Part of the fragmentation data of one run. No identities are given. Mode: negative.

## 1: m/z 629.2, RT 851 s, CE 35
{"peakList": [[514.1, 100], [513.0, 48], [611.1, 19], [515.1, 12], [393.2, 4], [612.2, 4], [243.1, 3], [495.1, 3], [359.1, 3], [583.6, 3], [488.9, 3], [287.0, 3], [586.0, 3], [581.9, 2], [377.2, 2], [509.1, 2], [394.2, 2]]}

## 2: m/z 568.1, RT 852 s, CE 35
{"peakList": [[347.8, 100], [521.7, 27], [207.0, 22], [304.1, 22], [522.8, 14], [523.9, 14], [500.8, 10], [498.7, 8], [520.8, 6], [484.9, 6], [416.3, 5], [524.9, 5], [499.7, 4], [511.0, 4], [484.0, 4], [540.2, 4], [348.9, 4], [478.6, 3], [549.8, 3], [377.9, 3], [325.9, 3], [526.1, 3], [320.7, 3], [548.9, 3], [548.1, 3], [305.2, 3], [426.0, 3], [529.2, 3]]}

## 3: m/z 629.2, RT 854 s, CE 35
{"peakList": [[514.2, 100], [513.1, 39], [611.1, 24], [515.2, 17], [612.1, 14], [583.8, 10], [393.1, 7], [582.8, 7], [495.1, 6], [509.0, 6], [286.7, 5], [489.0, 5], [581.7, 5], [585.9, 4], [387.1, 4], [366.2, 3], [561.1, 3], [470.2, 3], [231.2, 3], [467.1, 3], [333.1, 2]]}

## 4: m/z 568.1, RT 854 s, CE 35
{"peakList": [[347.8, 100], [521.8, 27], [520.6, 26], [206.9, 22], [498.7, 19], [304.0, 19], [500.6, 13], [523.0, 12], [549.6, 9], [508.8, 8], [550.7, 8], [510.9, 8], [322.7, 6], [476.1, 5], [415.2, 5], [426.1, 5], [482.8, 5], [412.1, 5], [523.9, 4], [510.2, 4], [487.0, 4], [376.4, 4], [424.8, 4], [349.0, 4], [411.0, 3], [335.1, 3], [517.9, 3], [557.2, 3]]}

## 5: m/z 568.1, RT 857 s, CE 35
{"peakList": [[347.9, 100], [207.0, 33], [522.8, 32], [304.1, 28], [521.7, 19], [500.2, 17], [520.8, 14], [484.6, 8], [477.7, 7], [218.8, 7], [378.1, 7], [416.2, 6], [498.6, 6], [524.8, 6], [452.9, 6], [411.1, 5], [508.7, 5], [550.3, 5], [404.1, 4], [482.9, 4], [551.5, 4], [524.0, 4], [510.7, 4], [322.6, 4], [492.0, 3], [432.9, 3], [509.8, 3], [348.9, 3]]}

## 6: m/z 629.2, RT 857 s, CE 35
{"peakList": [[514.2, 100], [513.2, 28], [582.9, 28], [515.1, 27], [611.1, 25], [581.6, 21], [560.6, 20], [387.1, 13], [543.6, 10], [488.7, 10], [366.1, 8], [393.3, 7], [612.2, 7], [408.9, 6], [561.8, 6], [583.6, 6], [559.5, 6], [359.0, 5], [585.7, 5], [377.1, 5], [539.9, 5], [466.1, 5], [509.2, 5], [390.1, 5], [584.9, 4], [495.3, 4], [287.1, 4], [258.8, 4]]}

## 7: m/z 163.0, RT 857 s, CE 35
{"peakList": [[162.9, 100], [127.0, 31], [124.9, 27], [119.0, 19], [131.9, 5], [122.0, 5], [120.1, 5], [143.9, 3], [72.0, 3], [147.2, 2], [97.5, 2], [89.7, 2], [100.0, 2], [114.9, 1]]}

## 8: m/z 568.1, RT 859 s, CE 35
{"peakList": [[347.9, 100], [304.1, 20], [521.8, 17], [522.7, 17], [206.9, 14], [520.7, 9], [218.9, 8], [498.6, 7], [501.0, 7], [510.8, 7], [550.3, 5], [349.1, 5], [499.8, 5], [523.9, 4], [409.4, 4], [476.8, 3], [509.2, 3], [548.7, 3], [482.6, 3], [414.6, 2], [424.5, 2], [322.8, 2], [400.1, 2], [440.6, 2], [445.7, 2], [478.8, 2]]}

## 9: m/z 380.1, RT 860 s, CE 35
{"peakList": [[302.0, 100], [265.1, 36], [303.1, 22], [335.0, 21], [312.9, 18], [361.1, 10], [337.0, 9], [332.9, 7], [334.3, 7], [310.8, 6], [322.9, 6], [242.8, 6], [335.9, 5], [320.8, 4], [361.9, 4], [362.9, 4], [267.2, 4], [266.2, 3], [161.2, 3], [283.2, 3], [245.1, 3], [216.9, 2], [345.2, 2], [349.2, 2], [218.9, 2], [338.1, 2], [346.0, 2], [305.8, 2]]}

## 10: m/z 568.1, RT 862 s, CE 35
{"peakList": [[347.9, 100], [520.6, 25], [522.9, 20], [521.8, 16], [207.1, 15], [304.0, 15], [500.8, 12], [500.1, 11], [510.2, 9], [498.6, 8], [425.7, 8], [525.0, 8], [548.3, 8], [524.0, 7], [218.9, 7], [549.3, 5], [416.6, 5], [349.0, 4], [508.3, 4], [483.9, 4], [401.0, 4], [496.8, 3], [377.9, 3], [482.4, 3], [550.1, 3], [375.9, 3], [484.7, 3], [551.1, 3]]}

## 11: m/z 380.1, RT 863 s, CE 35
{"peakList": [[302.1, 100], [265.0, 40], [334.8, 30], [303.0, 22], [361.1, 13], [313.0, 10], [322.9, 9], [310.8, 8], [336.7, 8], [332.8, 7], [335.8, 7], [345.9, 5], [219.0, 4], [320.9, 4], [265.9, 4], [333.8, 4], [323.8, 4], [306.1, 3], [362.7, 3], [242.8, 3], [295.0, 3], [154.9, 3], [343.0, 2], [316.9, 2]]}

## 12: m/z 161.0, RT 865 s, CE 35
{"peakList": [[160.9, 100], [113.0, 61], [131.0, 61], [125.0, 39], [143.0, 20], [100.9, 18], [126.0, 17], [70.9, 15], [85.0, 15], [88.9, 15], [117.0, 9], [72.9, 9], [115.9, 9], [133.0, 8], [87.0, 6], [129.0, 5], [104.7, 4], [114.9, 4], [102.8, 2], [97.0, 2]]}

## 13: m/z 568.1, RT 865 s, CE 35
{"peakList": [[347.8, 100], [522.8, 17], [207.0, 17], [304.1, 11], [521.7, 10], [500.6, 8], [520.7, 7], [218.9, 6], [524.6, 6], [348.9, 5], [377.8, 5], [499.0, 5], [511.7, 3], [414.8, 3], [499.9, 3], [323.0, 3], [381.1, 3], [510.8, 3], [529.4, 3], [520.0, 3], [450.8, 3], [475.0, 2], [311.2, 2], [385.2, 2], [508.4, 2]]}

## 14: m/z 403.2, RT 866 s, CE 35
{"peakList": [[179.0, 100], [161.0, 70], [385.0, 50], [335.0, 28], [356.9, 26], [358.8, 24], [333.9, 21], [149.1, 18], [180.1, 16], [359.9, 14], [143.1, 13], [222.9, 13], [356.1, 12], [344.8, 12], [222.0, 11], [386.2, 11], [335.8, 10], [221.0, 8], [369.9, 8], [241.0, 7], [343.8, 6], [242.2, 6], [319.0, 6], [358.1, 5], [345.8, 5], [264.9, 5], [225.1, 5], [131.0, 5]]}

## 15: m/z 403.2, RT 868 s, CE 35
{"peakList": [[179.1, 100], [161.1, 54], [335.0, 37], [358.9, 27], [385.1, 27], [149.1, 26], [360.0, 24], [358.1, 22], [356.8, 20], [369.9, 15], [356.0, 13], [386.0, 12], [162.1, 12], [180.2, 11], [143.2, 9], [223.1, 8], [220.9, 8], [384.2, 6], [336.0, 6], [345.1, 6], [242.0, 5], [270.7, 5], [163.0, 4], [150.1, 4], [368.0, 4], [323.1, 4], [137.1, 4], [135.0, 4]]}

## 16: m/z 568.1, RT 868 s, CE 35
{"peakList": [[347.9, 100], [522.8, 30], [521.7, 26], [207.0, 21], [520.8, 16], [304.1, 14], [500.7, 12], [484.5, 9], [430.9, 9], [347.2, 8], [523.7, 8], [498.7, 7], [348.9, 7], [328.3, 6], [427.1, 6], [496.3, 6], [508.8, 5], [488.6, 5], [321.0, 4], [524.7, 4], [411.8, 4], [499.7, 4], [416.0, 4], [416.9, 4], [219.1, 4], [432.3, 4], [506.6, 3], [529.7, 3]]}

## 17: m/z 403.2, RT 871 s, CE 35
{"peakList": [[179.0, 100], [161.0, 68], [385.1, 52], [356.9, 20], [358.1, 20], [358.9, 17], [222.9, 16], [334.9, 15], [386.0, 15], [180.0, 13], [355.9, 11], [143.1, 9], [149.2, 9], [162.0, 9], [333.9, 8], [241.1, 7], [359.8, 6], [249.0, 6], [305.0, 5], [369.9, 5], [344.9, 4], [165.0, 4], [383.4, 4], [266.8, 3], [365.7, 3], [220.8, 3], [331.1, 3], [242.0, 3]]}

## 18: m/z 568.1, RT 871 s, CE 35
{"peakList": [[347.8, 100], [304.0, 20], [207.0, 19], [522.8, 17], [521.8, 17], [521.1, 16], [348.9, 9], [551.3, 8], [500.7, 8], [483.8, 7], [484.7, 7], [524.8, 7], [499.8, 6], [414.5, 4], [499.0, 4], [549.3, 4], [425.9, 3], [482.7, 3], [218.9, 3], [435.3, 3], [405.7, 3], [520.2, 2], [505.2, 2], [550.3, 2], [458.1, 2], [487.6, 2], [383.1, 2]]}

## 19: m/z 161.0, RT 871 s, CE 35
{"peakList": [[161.0, 100], [112.9, 76], [124.8, 75], [131.0, 50], [101.0, 44], [142.9, 29], [89.0, 24], [127.0, 21], [142.0, 15], [133.1, 15], [70.9, 11], [114.8, 9], [96.8, 8], [85.0, 8], [116.9, 7], [129.9, 6], [73.2, 5], [120.9, 5], [80.9, 5], [141.0, 5], [132.1, 3]]}

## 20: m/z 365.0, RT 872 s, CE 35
{"peakList": [[320.9, 100], [153.0, 43], [211.0, 40], [347.0, 26], [322.0, 16], [320.0, 15], [306.8, 13], [319.0, 9], [153.9, 4], [348.0, 4], [332.6, 4], [258.9, 4], [107.9, 3], [285.0, 3], [307.9, 3], [245.0, 3], [304.9, 3], [317.9, 3], [212.0, 2], [305.8, 2], [148.0, 2], [277.1, 2], [175.0, 2], [219.0, 2]]}

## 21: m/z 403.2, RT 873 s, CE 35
{"peakList": [[179.1, 100], [161.0, 52], [385.2, 28], [180.0, 15], [356.6, 14], [149.2, 13], [335.0, 12], [358.0, 10], [386.2, 10], [358.8, 10], [360.0, 9], [143.0, 6], [241.0, 6], [162.0, 5], [344.8, 5], [383.5, 5], [223.1, 5], [384.5, 5], [221.1, 4], [335.8, 3], [333.4, 3], [361.1, 3], [163.1, 3], [305.9, 2], [280.8, 2], [218.8, 2], [258.8, 2], [265.9, 2]]}

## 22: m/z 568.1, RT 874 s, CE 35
{"peakList": [[347.8, 100], [521.7, 26], [522.8, 26], [304.0, 21], [207.0, 19], [498.8, 11], [500.7, 10], [520.2, 10], [508.7, 8], [523.9, 7], [521.0, 7], [551.6, 6], [219.0, 5], [348.9, 5], [524.7, 4], [478.3, 4], [415.7, 4], [447.1, 3], [532.3, 3], [366.0, 3], [566.5, 3], [406.1, 3], [416.7, 3], [550.3, 3], [482.8, 3], [345.1, 3], [505.2, 2], [376.8, 2]]}

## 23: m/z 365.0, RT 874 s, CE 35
{"peakList": [[320.9, 100], [210.9, 47], [153.0, 34], [321.9, 23], [347.0, 20], [319.8, 17], [306.8, 13], [318.8, 9], [318.1, 7], [285.1, 6], [175.0, 4], [348.0, 4], [109.0, 3], [308.8, 3], [346.0, 3], [296.7, 2], [211.8, 2]]}

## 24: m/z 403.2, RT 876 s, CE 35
{"peakList": [[179.1, 100], [161.0, 55], [385.1, 31], [149.0, 17], [335.1, 10], [180.1, 10], [358.9, 8], [386.0, 7], [355.9, 6], [223.0, 6], [143.1, 6], [162.1, 5], [357.9, 5], [242.2, 5], [241.0, 5], [360.2, 4], [334.0, 4], [370.4, 4], [356.9, 4], [197.1, 3], [361.1, 3], [383.5, 3], [220.9, 2], [118.9, 2]]}

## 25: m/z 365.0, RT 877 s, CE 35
{"peakList": [[320.9, 100], [211.0, 49], [152.9, 44], [320.0, 27], [347.0, 22], [306.9, 20], [321.9, 18], [318.9, 7], [285.0, 7], [305.8, 6], [348.0, 5], [317.8, 5], [153.9, 4], [307.9, 4], [211.9, 3], [276.3, 3], [281.0, 3], [349.0, 3], [142.0, 2], [109.0, 2], [258.8, 2]]}

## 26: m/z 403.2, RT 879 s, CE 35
{"peakList": [[179.1, 100], [161.0, 71], [385.1, 28], [149.1, 15], [180.2, 14], [143.1, 8], [386.1, 8], [162.1, 7], [357.0, 7], [358.8, 5], [357.9, 5], [360.0, 5], [222.9, 5], [241.1, 4], [334.2, 3], [370.2, 3], [344.9, 2], [355.9, 2], [242.1, 2]]}

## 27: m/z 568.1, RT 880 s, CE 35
{"peakList": [[347.8, 100], [521.8, 24], [207.0, 21], [521.0, 18], [304.0, 14], [522.7, 12], [501.0, 11], [218.9, 7], [523.5, 6], [416.0, 5], [551.0, 5], [413.4, 5], [324.0, 4], [499.0, 4], [348.9, 4], [448.1, 4], [483.1, 3], [377.6, 3], [344.9, 3], [510.7, 3], [432.0, 3], [410.0, 3], [476.9, 3], [447.1, 3], [509.9, 3], [408.7, 3], [300.3, 3], [524.6, 2]]}

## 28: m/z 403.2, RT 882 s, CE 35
{"peakList": [[179.0, 100], [161.0, 66], [385.1, 31], [149.0, 17], [180.0, 12], [334.9, 7], [241.0, 7], [386.1, 6], [143.1, 5], [370.7, 5], [356.7, 5], [333.4, 4], [161.9, 3], [359.1, 3], [357.5, 3], [360.3, 3], [358.2, 3], [222.0, 3], [355.9, 2], [334.0, 2]]}

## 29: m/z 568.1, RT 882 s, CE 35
{"peakList": [[347.9, 100], [207.1, 27], [500.7, 19], [304.0, 15], [520.9, 14], [522.0, 13], [498.5, 13], [499.8, 8], [501.3, 6], [523.0, 5], [524.8, 5], [508.7, 5], [549.7, 5], [379.9, 5], [218.9, 4], [483.5, 4], [447.0, 4], [343.8, 4], [431.6, 3], [550.3, 3], [548.8, 3], [519.8, 3], [535.9, 3], [510.9, 3], [506.9, 2], [479.8, 2], [502.3, 2], [525.5, 2]]}

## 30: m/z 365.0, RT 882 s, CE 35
{"peakList": [[320.9, 100], [153.0, 49], [211.0, 48], [346.9, 26], [306.8, 16], [321.8, 15], [319.9, 14], [319.0, 11], [285.1, 7], [175.0, 4], [153.9, 4], [307.8, 3], [296.9, 3], [212.0, 3], [245.1, 3], [108.0, 3], [108.9, 2], [148.0, 2], [305.6, 2], [308.8, 2]]}

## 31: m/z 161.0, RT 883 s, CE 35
{"peakList": [[160.9, 100], [125.0, 59], [131.0, 55], [113.0, 49], [143.1, 28], [101.0, 21], [96.8, 18], [71.0, 13], [84.9, 13], [115.1, 11], [88.8, 10], [132.2, 9], [126.0, 8], [142.5, 7], [82.8, 7], [117.9, 5], [81.0, 5], [58.8, 4], [128.6, 4], [116.9, 3], [73.1, 3], [129.6, 3], [133.0, 3], [92.8, 2], [147.1, 2]]}

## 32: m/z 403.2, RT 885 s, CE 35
{"peakList": [[179.0, 100], [161.0, 75], [385.1, 35], [149.1, 19], [180.1, 16], [356.9, 11], [334.9, 10], [162.0, 8], [241.1, 7], [358.8, 7], [386.2, 7], [222.2, 6], [345.0, 5], [360.0, 5], [143.1, 5], [357.9, 4], [196.9, 3], [149.9, 3], [369.8, 3], [144.2, 3], [223.0, 3], [365.9, 3], [335.9, 3], [221.2, 2], [119.1, 2], [356.1, 2], [145.2, 2], [346.3, 2]]}

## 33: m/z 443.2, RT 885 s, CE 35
{"peakList": [[374.7, 100], [220.9, 90], [396.7, 52], [218.9, 48], [398.0, 28], [288.9, 27], [398.9, 23], [424.8, 22], [348.0, 21], [223.0, 19], [222.0, 17], [399.7, 14], [286.9, 14], [375.8, 14], [376.9, 14], [386.9, 13], [373.2, 12], [359.0, 11], [219.9, 10], [353.2, 8], [409.7, 8], [305.8, 8], [237.0, 7], [189.1, 7], [366.2, 7], [164.9, 7], [162.9, 6], [352.5, 6]]}

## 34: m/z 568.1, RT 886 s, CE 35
{"peakList": [[347.8, 100], [207.1, 21], [520.7, 20], [304.0, 18], [522.9, 13], [524.6, 11], [522.0, 11], [500.1, 10], [500.9, 7], [218.9, 6], [348.8, 4], [550.8, 3], [416.7, 3], [539.0, 3], [387.8, 3], [549.0, 3], [510.8, 3], [415.9, 2], [499.1, 2], [461.5, 2], [392.8, 2], [484.9, 2], [391.7, 2]]}

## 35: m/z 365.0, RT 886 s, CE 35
{"peakList": [[320.9, 100], [211.0, 59], [152.9, 56], [347.0, 28], [321.9, 21], [320.0, 19], [306.8, 15], [285.1, 7], [319.0, 5], [154.0, 5], [296.8, 4], [347.9, 4], [305.7, 3], [174.7, 3], [280.7, 3], [332.9, 3], [308.0, 3], [141.8, 2], [317.9, 2], [145.1, 2]]}

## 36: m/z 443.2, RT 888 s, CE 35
{"peakList": [[220.8, 100], [374.8, 91], [219.0, 47], [289.0, 37], [397.8, 25], [398.9, 25], [286.7, 24], [396.9, 23], [396.3, 22], [222.8, 21], [387.0, 20], [400.0, 19], [288.3, 17], [384.8, 16], [219.9, 15], [221.8, 15], [373.9, 14], [290.9, 13], [375.9, 13], [362.9, 10], [161.0, 10], [347.9, 10], [425.2, 8], [163.0, 8], [376.7, 8], [373.2, 7], [353.0, 6], [423.4, 6]]}

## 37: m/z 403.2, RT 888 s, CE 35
{"peakList": [[179.2, 100], [161.1, 55], [356.8, 37], [334.9, 30], [385.1, 30], [359.9, 18], [223.0, 16], [344.9, 15], [221.0, 14], [366.0, 13], [149.0, 13], [358.8, 12], [357.9, 12], [386.1, 11], [180.1, 10], [370.0, 9], [319.8, 9], [355.8, 8], [242.1, 7], [143.0, 6], [313.8, 6], [361.0, 6], [258.6, 6], [162.0, 5], [163.0, 4], [134.8, 4], [293.1, 4], [387.0, 4]]}

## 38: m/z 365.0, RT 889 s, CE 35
{"peakList": [[320.9, 100], [153.0, 51], [211.1, 47], [320.1, 24], [346.9, 24], [321.9, 17], [306.7, 13], [318.8, 6], [285.1, 6], [212.1, 3], [345.9, 2], [347.8, 2], [175.0, 2], [308.7, 2], [154.0, 2]]}

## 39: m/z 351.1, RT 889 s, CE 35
{"peakList": [[292.8, 100], [189.0, 96], [306.0, 32], [292.1, 24], [209.1, 22], [294.9, 22], [231.1, 21], [306.9, 16], [333.1, 11], [190.1, 9], [293.7, 8], [305.0, 7], [208.1, 6], [303.8, 6], [175.0, 6], [207.3, 6], [290.9, 5], [212.9, 4], [314.0, 4], [308.9, 4], [127.1, 4], [282.8, 4], [210.0, 3], [171.1, 3], [283.9, 3], [242.9, 3], [232.0, 2], [254.9, 2]]}

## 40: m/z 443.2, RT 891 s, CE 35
{"peakList": [[374.8, 100], [220.9, 86], [218.9, 50], [396.6, 42], [289.0, 39], [398.6, 37], [375.9, 32], [221.9, 31], [374.0, 29], [397.6, 29], [223.0, 29], [306.1, 19], [286.9, 18], [386.8, 17], [424.9, 14], [353.0, 14], [373.1, 13], [161.0, 10], [162.9, 9], [400.2, 9], [347.9, 9], [395.7, 8], [376.9, 6], [423.9, 6], [406.0, 6], [307.0, 5], [219.8, 5], [401.0, 4]]}

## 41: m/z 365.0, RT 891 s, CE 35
{"peakList": [[320.9, 100], [210.9, 49], [153.0, 45], [347.0, 23], [321.9, 19], [319.9, 10], [306.8, 9], [318.9, 6], [348.0, 5], [285.2, 4], [211.9, 3], [308.8, 3], [175.0, 3], [153.9, 3], [218.9, 2], [345.4, 2], [307.8, 2]]}

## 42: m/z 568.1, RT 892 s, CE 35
{"peakList": [[347.8, 100], [304.1, 28], [521.8, 21], [500.5, 18], [207.0, 15], [520.8, 11], [499.4, 9], [522.8, 9], [218.9, 7], [548.9, 7], [483.2, 6], [524.5, 6], [484.9, 5], [412.8, 4], [551.1, 4], [343.2, 4], [508.9, 3], [484.0, 3], [501.3, 3], [430.7, 3], [416.5, 3], [494.9, 3], [498.5, 2], [477.1, 2], [536.7, 2], [381.1, 2]]}

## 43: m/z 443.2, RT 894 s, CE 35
{"peakList": [[374.7, 100], [220.9, 71], [396.8, 35], [218.9, 31], [288.9, 25], [397.9, 23], [223.0, 21], [386.9, 20], [400.1, 18], [375.8, 17], [286.9, 16], [305.9, 16], [373.4, 16], [353.0, 16], [347.8, 14], [395.9, 13], [398.8, 12], [220.0, 12], [424.7, 11], [161.0, 10], [162.9, 9], [291.2, 8], [221.9, 8], [441.4, 8], [290.0, 7], [425.5, 7], [237.2, 5], [260.9, 5]]}

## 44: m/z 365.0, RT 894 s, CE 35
{"peakList": [[321.0, 100], [211.0, 52], [152.9, 46], [347.0, 23], [320.1, 18], [322.0, 15], [306.7, 13], [318.9, 3], [212.0, 3], [259.0, 3], [154.1, 3], [307.9, 3], [285.1, 3], [348.0, 3]]}

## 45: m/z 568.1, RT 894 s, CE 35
{"peakList": [[347.9, 100], [207.1, 18], [304.0, 18], [521.9, 16], [500.8, 13], [522.8, 11], [416.4, 7], [520.7, 7], [484.1, 7], [523.8, 6], [498.8, 5], [218.9, 4], [320.9, 4], [481.2, 4], [524.6, 3], [479.0, 3], [323.0, 3], [504.9, 2], [431.7, 2], [543.4, 2], [305.2, 2]]}

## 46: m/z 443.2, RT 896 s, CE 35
{"peakList": [[374.8, 100], [220.9, 98], [218.9, 35], [373.7, 34], [288.8, 33], [398.8, 31], [396.8, 30], [386.9, 24], [375.8, 20], [397.8, 20], [222.9, 18], [347.8, 17], [399.9, 17], [306.1, 14], [221.9, 14], [286.9, 12], [424.6, 11], [219.7, 9], [237.1, 8], [282.9, 8], [395.8, 7], [290.8, 7], [263.1, 6], [163.0, 6], [358.9, 5], [379.1, 5], [305.4, 4], [289.9, 4]]}

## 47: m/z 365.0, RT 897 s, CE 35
{"peakList": [[320.9, 100], [211.0, 56], [152.9, 44], [346.9, 21], [320.1, 20], [321.9, 14], [306.8, 9], [318.9, 7], [285.0, 4], [154.0, 3], [318.0, 3], [348.1, 3], [258.9, 2], [286.0, 2], [212.0, 2]]}

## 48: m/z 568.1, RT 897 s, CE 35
{"peakList": [[347.9, 100], [521.8, 21], [207.2, 14], [522.8, 13], [304.1, 13], [500.8, 12], [520.5, 12], [498.6, 11], [509.0, 6], [218.9, 6], [550.0, 5], [485.0, 4], [523.8, 4], [407.0, 3], [208.1, 3], [348.8, 3], [326.8, 3], [452.1, 3], [510.8, 3], [524.6, 2], [547.2, 2], [537.1, 2], [286.1, 2]]}

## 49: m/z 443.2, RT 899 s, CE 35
{"peakList": [[220.9, 100], [374.7, 80], [398.9, 54], [288.8, 47], [375.7, 39], [399.8, 35], [218.9, 35], [397.8, 30], [222.8, 27], [396.8, 27], [373.8, 26], [221.9, 24], [237.1, 22], [286.9, 20], [306.1, 20], [425.0, 19], [396.0, 17], [347.9, 16], [426.1, 11], [376.7, 10], [163.0, 9], [384.9, 9], [281.1, 9], [220.0, 9], [366.3, 8], [386.9, 8], [161.0, 8], [383.0, 7]]}

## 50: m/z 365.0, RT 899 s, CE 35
{"peakList": [[320.9, 100], [153.0, 54], [211.0, 53], [346.9, 27], [320.0, 18], [321.9, 13], [306.7, 7], [318.8, 6], [285.1, 6], [212.0, 6], [348.0, 4], [153.9, 3], [307.8, 3], [109.0, 3], [317.8, 3], [108.0, 2]]}

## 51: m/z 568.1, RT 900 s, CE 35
{"peakList": [[347.8, 100], [521.8, 28], [304.0, 23], [522.8, 14], [520.8, 12], [207.0, 11], [551.1, 10], [500.9, 10], [500.2, 8], [498.7, 7], [415.8, 6], [323.1, 5], [348.9, 4], [342.9, 4], [484.7, 3], [508.6, 3], [418.0, 3], [432.4, 3], [509.8, 3], [483.9, 3], [304.8, 2], [207.9, 2], [525.2, 2], [219.0, 2], [519.8, 2], [408.7, 2], [507.7, 2]]}
